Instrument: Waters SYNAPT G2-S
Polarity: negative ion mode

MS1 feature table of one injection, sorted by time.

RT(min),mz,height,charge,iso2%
4.50,301.149,3.3e2,-,-
4.50,225.113,3.0e2,-,-
4.50,511.054,2.8e2,-,-
4.50,346.135,1.4e2,-,-
4.51,269.140,1.4e3,1,-
4.51,637.144,4.9e2,1,-
4.51,418.209,3.2e2,-,-
4.51,265.147,2.4e2,-,-
4.51,337.129,2.0e2,-,-
4.53,243.124,2.3e3,1,-
4.53,447.131,1.8e3,1,-
4.53,352.109,7.4e2,-,-
4.53,107.050,5.3e2,-,-
4.53,570.281,3.3e2,-,-
4.53,206.155,3.1e2,-,-
4.53,403.200,2.3e2,-,-
4.53,221.078,2.1e2,-,-
4.53,381.160,1.5e2,-,-
4.53,264.125,1.5e2,-,-
4.55,398.114,1.6e3,-,-
4.55,321.011,1.3e3,1,-
4.55,575.274,9.9e2,-,-
4.55,155.108,9.3e2,-,-
4.55,368.081,9.3e2,-,-
4.55,627.291,6.4e2,-,-
4.55,388.107,6.0e2,-,-
4.55,413.078,5.5e2,-,-
4.55,433.115,5.3e2,-,-
4.55,113.024,4.9e2,-,-
4.55,201.114,4.2e2,-,-
4.55,265.106,3.9e2,-,-
4.55,489.259,3.5e2,-,-
4.55,374.169,2.7e2,-,-
4.55,303.141,2.6e2,-,-
4.55,399.165,1.9e2,-,-
4.55,268.693,1.7e2,-,-
4.56,327.139,1.6e3,-,-
4.56,387.167,1.2e3,-,-
4.56,231.124,7.3e2,-,-
4.56,551.274,6.9e2,-,-
4.56,199.098,5.1e2,-,-
4.56,403.163,4.9e2,-,-
4.56,297.040,4.4e2,-,-
4.56,431.192,3.8e2,-,-
4.56,387.001,2.8e2,-,-
4.56,226.031,1.8e2,-,-
4.56,153.092,1.5e2,-,-
4.56,206.030,1.4e2,-,-
4.58,383.172,2.3e3,1,-
4.58,473.074,1.8e3,1,-
4.58,171.103,8.1e2,-,-
4.58,267.124,7.9e2,-,-
4.58,286.109,3.3e2,-,-
4.58,319.141,2.8e2,-,-
4.58,463.090,2.3e2,-,-
4.58,183.102,2.2e2,-,-
4.58,332.118,2.2e2,-,-
4.58,513.233,2.2e2,-,-
4.58,607.126,2.0e2,-,-
4.58,317.197,1.7e2,-,-
4.58,261.007,1.5e2,-,-
4.61,411.190,1.8e3,-,-
4.61,509.041,1.7e3,-,-
4.61,457.188,1.6e3,-,-
4.61,505.100,1.3e3,1,-
4.61,286.038,1.1e3,-,-
4.61,426.148,6.3e2,-,-
4.61,463.205,5.0e2,-,-
4.61,380.176,5.0e2,-,-
4.61,329.068,5.0e2,-,-
4.61,306.063,4.9e2,-,-
4.61,427.155,4.1e2,-,-
4.61,331.035,2.8e2,-,-
4.61,292.127,2.3e2,-,-
4.61,168.103,1.8e2,-,-
4.63,316.072,2.1e3,-,-
4.63,435.224,9.1e2,-,-
4.63,411.202,4.2e2,-,-
4.63,188.986,4.0e2,-,-
4.63,463.245,3.4e2,-,-
4.63,382.021,1.8e2,-,-
4.64,295.129,5.9e2,-,-
4.64,271.061,1.7e2,-,-
4.64,393.155,1.6e2,-,-
4.64,208.096,1.5e2,-,-
4.66,269.163,3.5e2,-,-
4.66,285.172,2.4e2,-,-
4.66,401.181,2.2e2,-,-
4.66,187.098,2.1e2,-,-
4.66,259.029,2.0e2,-,-
4.66,405.215,2.0e2,-,-
4.66,411.980,1.7e2,-,-
4.68,419.099,8.2e2,-,-
4.68,335.149,3.3e2,-,-
4.68,463.187,1.6e2,-,-
4.70,263.129,2.2e3,1,-
4.70,219.140,9.2e2,-,-
4.70,331.117,7.7e2,-,-
4.70,433.209,3.0e2,-,-
4.70,564.184,2.6e2,-,-
4.70,207.067,1.8e2,-,-
4.71,514.235,1.6e3,1,7
4.71,247.059,1.2e3,-,-
4.71,264.124,1.6e2,-,-
4.71,392.078,1.6e2,-,-
4.73,282.135,2.0e3,-,-
4.73,361.151,1.4e3,-,-
4.73,387.202,1.0e3,-,-
4.73,243.104,8.9e2,-,-
4.73,329.102,6.8e2,-,-
4.73,137.097,5.0e2,-,-
4.73,238.108,2.0e2,-,-
4.73,259.098,1.7e2,-,-
4.73,253.046,1.6e2,-,-
4.73,180.974,1.4e2,-,-
4.75,383.172,8.7e2,-,-
4.75,184.098,7.1e2,-,-
4.75,199.097,6.9e2,-,-
4.75,363.166,5.8e2,-,-
4.75,256.156,3.0e2,-,-
4.75,213.112,2.0e2,-,-
4.75,245.140,1.6e2,-,-
4.76,389.146,6.0e2,-,-
4.76,475.088,4.5e2,-,-
4.76,375.167,2.0e2,-,-
4.76,577.125,1.8e2,-,-
4.76,169.122,1.6e2,-,-
4.79,198.113,1.3e3,-,-
4.79,265.145,6.5e2,-,-
4.79,253.144,3.0e2,-,-
4.79,508.222,2.9e2,-,-
4.79,431.228,2.7e2,-,-
4.79,429.173,1.9e2,-,-
4.79,112.985,1.8e2,-,-
4.81,385.187,1.7e3,1,-
4.81,174.956,1.6e3,-,-
4.81,347.170,9.8e2,-,-
4.81,361.187,9.6e2,1,-
4.81,212.002,4.6e2,-,-
4.81,479.108,4.2e2,-,-
4.81,271.153,3.0e2,-,-
4.81,447.130,2.6e2,-,-
4.81,351.017,2.2e2,-,-
4.81,483.107,2.0e2,-,-
4.81,577.115,1.7e2,-,-
4.81,178.052,1.6e2,-,-
4.83,377.196,1.0e3,-,-
4.83,130.966,7.5e2,-,-
4.83,254.016,3.4e2,-,-
4.83,695.179,2.6e2,-,-
4.83,453.173,2.3e2,-,-
4.83,691.186,2.2e2,-,-
4.83,461.110,2.1e2,-,-
4.83,523.100,2.0e2,-,-
4.83,193.036,1.8e2,-,-
4.84,359.117,1.1e3,-,-
4.84,267.160,5.5e2,-,-
4.84,531.023,3.1e2,-,-
4.84,304.913,2.8e2,-,-
4.84,421.039,1.7e2,-,-
4.84,242.943,1.4e2,-,-
4.84,124.007,1.4e2,-,-
4.84,200.986,1.4e2,-,-
4.86,510.043,5.0e2,1,-
4.86,525.271,4.9e2,-,-
4.86,284.152,4.6e2,-,-
4.86,321.156,4.3e2,-,-
4.86,402.995,3.8e2,-,-
4.86,479.117,1.9e2,-,-
4.86,403.199,1.7e2,-,-
4.86,477.099,1.4e2,-,-
4.86,328.122,1.4e2,-,-
4.88,439.160,5.6e2,-,-
4.88,207.012,4.7e2,-,-
4.88,395.170,4.7e2,-,-
4.88,210.077,4.7e2,-,-
4.88,525.127,4.4e2,-,-
4.88,433.208,4.3e2,-,-
4.88,239.127,3.7e2,-,-
4.90,747.381,2.2e3,-,-
4.90,457.141,1.6e3,1,-
4.90,769.365,1.0e3,-,-
4.90,242.139,4.8e2,-,-
4.90,509.161,4.1e2,-,-
4.90,119.034,3.9e2,-,-
4.90,391.196,3.4e2,-,-
4.90,431.147,3.3e2,-,-
4.90,473.109,3.1e2,-,-
4.90,101.023,2.7e2,-,-
4.90,179.055,2.4e2,-,-
4.90,434.209,2.2e2,-,-
4.90,472.104,2.1e2,-,-
4.90,254.139,2.0e2,-,-
4.90,196.098,1.5e2,-,-
4.90,239.902,1.4e2,-,-
4.91,459.094,6.0e2,1,-
4.91,345.143,4.9e2,-,-
4.91,198.113,4.7e2,-,-
4.91,223.099,1.8e2,-,-
4.91,166.002,1.4e2,-,-
4.93,263.129,2.1e3,1,-
4.93,405.214,5.4e2,-,-
4.93,331.116,3.8e2,-,-
4.93,111.009,2.1e2,-,-
4.93,358.133,1.9e2,-,-
4.95,265.105,4.3e2,-,-
4.95,350.998,3.8e2,-,-
4.95,389.123,3.7e2,-,-
4.95,146.961,2.6e2,-,-
4.95,608.139,1.8e2,-,-
4.95,248.989,1.5e2,-,-
4.95,515.084,1.4e2,-,-
4.95,172.097,1.4e2,-,-
4.98,243.124,2.3e3,1,-
4.98,361.150,1.3e3,-,-
4.98,381.014,1.0e3,-,-
4.98,221.118,8.6e2,1,-
4.98,245.043,6.1e2,-,-
4.98,429.213,5.0e2,-,-
4.98,270.048,4.9e2,-,-
4.98,441.181,3.6e2,-,-
4.98,199.134,3.4e2,-,-
4.98,417.213,3.2e2,-,-
4.98,385.150,2.4e2,-,-
4.98,183.103,2.0e2,-,-
4.98,152.002,1.5e2,-,-
4.98,164.926,1.4e2,-,-
4.99,199.097,2.1e3,1,-
4.99,223.061,2.0e3,-,-
4.99,283.050,1.0e3,-,-
4.99,179.071,5.6e2,-,-
4.99,289.068,3.0e2,-,-
4.99,444.192,2.7e2,-,-
4.99,453.177,2.3e2,-,-
4.99,335.012,1.9e2,-,-
4.99,363.202,1.8e2,-,-
5.01,268.155,1.7e3,-,-
5.01,381.228,7.4e2,-,-
5.01,391.103,7.2e2,-,-
5.01,663.268,3.5e2,-,-
5.01,455.190,3.5e2,-,-
5.01,695.176,2.9e2,-,-
5.01,336.140,2.9e2,-,-
5.01,370.983,2.4e2,-,-
5.01,453.076,2.2e2,-,-
5.01,267.123,1.9e2,-,-
5.01,445.242,1.8e2,-,-
5.01,427.201,1.7e2,-,-
5.03,385.186,2.1e3,1,-
5.03,215.107,1.4e3,-,-
5.03,327.083,7.2e2,-,-
5.03,432.223,6.3e2,-,-
5.03,351.003,6.0e2,-,-
5.03,123.045,2.6e2,-,-
5.03,269.138,2.2e2,-,-
5.03,543.042,1.5e2,-,-
5.04,227.108,6.7e2,-,-
5.04,245.119,3.9e2,-,-
5.04,409.146,3.5e2,-,-
5.04,236.092,3.4e2,-,-
5.04,204.979,2.6e2,-,-
5.04,462.077,2.1e2,-,-
5.06,350.006,1.5e3,-,-
5.06,284.151,1.2e3,-,-
5.06,359.171,6.6e2,-,-
5.06,257.140,3.9e2,-,-
5.06,273.171,2.3e2,-,-
5.06,276.088,1.9e2,-,-
5.06,113.025,1.8e2,-,-
5.06,382.018,1.8e2,-,-
5.08,256.156,2.4e3,1,-
5.08,347.188,4.9e2,-,-
5.08,197.081,4.3e2,-,-
5.08,393.158,3.0e2,-,-
5.08,219.064,3.0e2,-,-
5.08,153.091,2.8e2,-,-
5.08,637.142,2.2e2,-,-
5.08,483.055,1.7e2,-,-
5.08,242.085,1.6e2,-,-
5.10,323.135,8.1e2,-,-
5.10,457.078,7.2e2,1,-
5.10,387.112,6.7e2,-,-
5.10,525.272,6.0e2,-,-
5.10,425.146,4.0e2,-,-
5.10,285.134,3.0e2,-,-
5.10,368.117,2.3e2,-,-
5.11,461.073,7.4e2,-,-
5.11,271.155,3.6e2,-,-
5.11,380.147,2.7e2,-,-
5.11,373.098,2.5e2,-,-
5.11,112.985,2.0e2,-,-
5.11,269.141,1.5e2,-,-
5.13,266.140,1.8e3,-,-
5.13,347.208,4.9e2,-,-
5.13,629.266,2.9e2,-,-
5.13,225.114,2.4e2,-,-
5.13,197.118,2.2e2,-,-
5.13,334.126,1.7e2,-,-
5.16,191.020,2.9e2,-,-
5.16,304.916,2.3e2,-,-
5.16,201.111,2.3e2,-,-
5.16,376.145,2.2e2,-,-
5.16,425.185,2.1e2,-,-
5.16,631.182,1.6e2,-,-
5.16,521.131,1.6e2,-,-
5.18,379.143,1.1e3,-,-
5.18,451.159,6.2e2,1,-
5.18,265.144,6.0e2,-,-
5.18,193.035,2.7e2,-,-
5.18,429.177,2.5e2,-,-
5.18,511.041,2.4e2,-,-
5.18,162.023,1.8e2,-,-
5.18,280.974,1.6e2,-,-
5.19,361.187,1.0e3,-,-
5.19,448.220,7.1e2,1,-
5.19,248.899,1.4e2,-,-
5.21,452.197,1.6e3,1,-
5.21,199.097,9.3e2,-,-
5.21,240.125,3.6e2,-,-
5.21,375.170,2.2e2,-,-
5.21,180.912,2.2e2,-,-
5.21,155.023,2.0e2,-,-
5.21,526.038,2.0e2,-,-
5.21,243.160,1.8e2,-,-
5.21,178.049,1.5e2,-,-
5.21,156.110,1.5e2,-,-
5.21,239.903,1.5e2,-,-
5.23,483.179,1.9e3,-,-
5.23,221.079,7.4e2,-,-
5.23,264.086,2.1e2,-,-
5.23,477.139,1.9e2,-,-
5.23,479.111,1.9e2,-,-
5.23,637.133,1.8e2,-,-
5.23,224.046,1.4e2,-,-
5.24,320.154,5.4e2,-,-
5.24,443.193,5.0e2,-,-
5.24,196.098,3.4e2,-,-
5.24,152.002,2.1e2,-,-
5.24,191.112,1.6e2,-,-
5.24,411.172,1.4e2,-,-
5.26,456.158,1.0e3,-,-
5.26,391.198,8.0e2,-,-
5.26,200.129,5.0e2,-,-
5.26,222.077,2.9e2,-,-
5.26,157.087,2.5e2,-,-
5.26,271.062,1.6e2,-,-
5.28,284.151,1.3e3,-,-
5.28,355.140,9.2e2,-,-
5.28,145.930,2.5e2,-,-
5.28,399.168,2.3e2,-,-
5.28,430.215,2.0e2,-,-
5.30,260.094,4.9e2,-,-
5.30,234.974,4.1e2,-,-
5.30,278.140,3.6e2,-,-
5.30,336.007,3.5e2,-,-
5.31,373.187,5.4e2,-,-
5.31,334.130,4.5e2,-,-
5.31,256.156,4.1e2,-,-
5.31,435.223,4.1e2,-,-
5.31,245.140,4.0e2,-,-
5.31,475.089,2.4e2,-,-
5.31,269.138,2.1e2,-,-
5.34,339.109,1.3e3,-,-
5.34,270.135,4.9e2,-,-
5.34,329.028,4.1e2,-,-
5.34,262.110,2.8e2,-,-
5.34,255.064,2.5e2,-,-
5.34,495.129,2.3e2,-,-
5.34,282.135,2.2e2,-,-
5.34,171.102,2.1e2,-,-
5.34,299.186,1.8e2,-,-
5.34,124.007,1.7e2,-,-
5.36,135.009,1.3e3,-,-
5.36,268.155,3.7e2,-,-
5.36,259.099,2.8e2,-,-
5.38,266.140,1.0e3,-,-
5.38,260.990,4.2e2,-,-
5.38,316.072,4.0e2,-,-
5.38,199.135,1.7e2,-,-
5.38,385.191,1.5e2,-,-
5.39,254.102,6.4e2,-,-
5.39,455.097,4.4e2,-,-
5.39,263.130,3.6e2,-,-
5.39,432.225,3.0e2,-,-
5.41,299.057,1.9e3,1,-
5.41,109.029,1.5e3,-,-
5.41,473.073,1.3e3,1,-
5.41,495.057,3.1e2,-,-
5.41,463.091,2.4e2,-,-
5.41,130.041,2.1e2,-,-
5.43,335.023,1.4e3,1,-
5.43,130.966,7.9e2,-,-
5.43,297.040,7.9e2,1,-
5.43,253.145,6.2e2,-,-
5.44,154.023,1.1e3,-,-
5.44,321.038,3.6e2,-,-
5.44,393.073,3.4e2,-,-
5.44,256.057,2.8e2,-,-
5.44,184.099,1.6e2,-,-
5.44,210.064,1.5e2,-,-
